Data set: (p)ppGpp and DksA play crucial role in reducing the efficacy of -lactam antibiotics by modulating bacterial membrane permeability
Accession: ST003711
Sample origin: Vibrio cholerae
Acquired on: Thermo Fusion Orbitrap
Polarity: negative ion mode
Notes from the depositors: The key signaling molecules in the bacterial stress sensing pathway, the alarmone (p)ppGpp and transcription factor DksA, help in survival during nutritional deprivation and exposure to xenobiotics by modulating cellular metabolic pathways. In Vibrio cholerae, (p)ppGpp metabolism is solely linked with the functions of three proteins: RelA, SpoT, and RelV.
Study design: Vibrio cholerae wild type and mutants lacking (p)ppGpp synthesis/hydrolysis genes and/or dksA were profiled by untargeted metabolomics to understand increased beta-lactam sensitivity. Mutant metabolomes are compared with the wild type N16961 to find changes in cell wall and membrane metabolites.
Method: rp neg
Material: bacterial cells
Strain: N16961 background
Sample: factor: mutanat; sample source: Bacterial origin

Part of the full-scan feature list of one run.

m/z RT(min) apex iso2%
393.8499 3.33 3.2e3 -
193.8155 3.33 2.6e3 -
247.8849 3.36 4.3e3 -
173.1183 3.36 4.0e3 -
369.8440 3.36 3.5e3 -
334.8804 3.36 3.3e3 -
91.0545 3.36 3.3e3 -
387.8757 3.36 3.0e3 -
193.0354 3.38 5.7e3 -
370.8864 3.38 5.4e3 -
190.8884 3.38 3.2e3 -
233.9469 3.38 3.1e3 -
150.9468 3.38 3.0e3 -
210.9497 3.41 9.7e3 -
365.8888 3.41 6.0e3 -
511.8532 3.41 4.9e3 -
687.1074 3.41 3.8e3 -
124.8944 3.41 3.6e3 -
248.8872 3.41 3.4e3 -
385.8738 3.41 2.8e3 -
492.8057 3.44 6.0e3 -
177.8447 3.44 5.4e3 -
90.7736 3.44 4.9e3 -
359.8713 3.44 3.7e3 -
140.0351 3.44 3.3e3 -
159.8600 3.44 3.3e3 -
164.8956 3.44 3.2e3 -
463.8962 3.44 2.9e3 -
226.8996 3.44 2.8e3 -
342.8913 3.44 2.7e3 -
134.0471 3.47 3.3e4 -
90.9927 3.47 1.4e4 -
209.9491 3.47 1.4e4 -
232.9319 3.47 1.2e4 -
213.0041 3.47 6.7e3 -
186.9294 3.47 5.6e3 -
507.8761 3.47 4.9e3 -
262.9119 3.47 4.7e3 -
418.9159 3.47 3.4e3 -
154.9740 3.47 3.3e3 -
139.0148 3.47 2.7e3 -
115.9205 3.50 3.0e4 -
128.8779 3.50 4.2e3 -
106.9435 3.50 3.9e3 -
135.0311 3.50 3.8e3 -
336.8910 3.50 3.0e3 -
501.9122 3.50 2.9e3 -
209.9268 3.50 2.9e3 -
182.9546 3.50 2.7e3 -
277.0118 3.50 2.5e3 -
181.9765 3.50 2.3e3 -
657.1334 3.53 6.1e3 -
304.9140 3.53 4.7e3 -
199.8869 3.53 4.3e3 -
330.8993 3.53 3.7e3 -
560.7928 3.53 3.0e3 -
289.8903 3.53 2.3e3 -
289.8857 3.56 9.1e3 -
188.0564 3.56 8.1e3 -
207.0511 3.56 7.5e3 -
172.8678 3.56 7.3e3 -
114.9896 3.56 7.1e3 -
387.1147 3.56 4.9e3 -
282.9410 3.56 4.4e3 -
161.8756 3.56 4.0e3 -
259.0226 3.56 3.9e3 -
166.8331 3.56 3.3e3 -
316.8748 3.56 3.3e3 -
156.0665 3.56 3.0e3 -
410.8402 3.56 2.9e3 -
371.9012 3.59 2.7e4 -
749.1332 3.59 9.6e3 -
136.8629 3.59 9.2e3 -
786.1763 3.59 7.0e3 -
266.8509 3.59 5.1e3 -
350.9286 3.59 4.8e3 -
365.8493 3.59 4.4e3 -
437.8488 3.59 3.8e3 -
514.8934 3.59 3.7e3 -
127.0763 3.59 3.5e3 -
369.8611 3.59 2.4e3 -
689.0880 3.62 1.7e4 -
261.8926 3.62 3.2e3 -
678.0958 3.65 2.1e4 -
533.1742 3.65 7.3e3 -
91.2350 3.65 7.3e3 -
396.8914 3.65 5.5e3 -
343.8674 3.65 5.3e3 -
269.9065 3.65 3.5e3 -
91.0142 3.68 1.5e4 -
421.8837 3.68 8.9e3 -
317.0992 3.68 6.4e3 -
307.8959 3.68 4.8e3 -
191.9317 3.68 4.2e3 -
247.8849 3.68 3.7e3 -
556.8163 3.68 3.5e3 -
443.8310 3.68 3.4e3 -
343.9063 3.68 3.3e3 -
201.1132 3.68 2.9e3 -
378.0979 3.71 2.0e4 -
